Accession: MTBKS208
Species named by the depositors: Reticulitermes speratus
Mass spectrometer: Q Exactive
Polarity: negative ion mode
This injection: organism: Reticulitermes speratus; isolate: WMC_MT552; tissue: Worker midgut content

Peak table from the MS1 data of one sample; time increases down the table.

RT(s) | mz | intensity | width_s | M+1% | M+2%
167 | 365.9107 | 1.5e4 | 52 | - | -
167 | 382.9397 | 1.4e4 | 25 | - | -
168 | 573.7883 | 3.0e4 | 19 | - | -
168 | 575.7857 | 2.3e4 | 23 | - | -
168 | 589.7622 | 2.0e4 | 15 | - | -
168 | 273.8815 | 1.7e4 | 32 | - | -
168 | 277.1445 | 1.6e4 | 31 | - | -
168 | 476.8480 | 1.6e4 | 18 | - | -
168 | 267.8481 | 1.5e4 | 25 | - | -
168 | 301.9343 | 1.4e4 | 18 | - | -
171 | 391.0317 | 1.6e4 | 25 | - | -
171 | 403.8664 | 1.4e4 | 11 | - | -
172 | 342.9472 | 3.9e4 | 262 | - | -
172 | 389.9083 | 1.8e4 | 54 | - | -
172 | 307.9372 | 1.6e4 | 65 | - | -
172 | 251.1482 | 1.6e4 | 37 | - | -
174 | 404.9185 | 2.2e4 | 23 | - | -
174 | 478.8476 | 2.0e4 | 37 | - | -
174 | 475.8081 | 2.0e4 | 29 | - | -
174 | 358.9880 | 1.9e4 | 32 | - | -
174 | 317.8477 | 1.5e4 | 26 | - | -
176 | 521.8114 | 3.1e4 | 42 | - | -
176 | 521.8444 | 2.7e4 | 52 | - | -
176 | 241.0116 | 2.1e4 | 49 | - | -
176 | 390.0289 | 1.8e4 | 31 | - | -
176 | 527.8614 | 1.4e4 | 31 | - | -
178 | 378.9075 | 4.1e4 | 29 | - | -
178 | 337.9163 | 3.5e4 | 61 | - | -
178 | 359.9956 | 2.0e4 | 21 | - | -
178 | 254.9396 | 1.6e4 | 24 | - | -
178 | 444.8878 | 1.6e4 | 14 | - | -
178 | 313.8718 | 1.5e4 | 19 | - | -
180 | 261.0673 | 1.7e4 | 52 | - | -
180 | 430.9206 | 1.6e4 | 25 | - | -
182 | 376.8905 | 3.3e4 | 35 | - | -
182 | 375.8777 | 2.6e4 | 81 | - | -
182 | 316.9475 | 1.9e4 | 81 | - | -
184 | 501.8579 | 2.7e4 | 63 | - | -
184 | 444.9102 | 1.7e4 | 53 | - | -
184 | 533.8049 | 1.5e4 | 16 | - | -
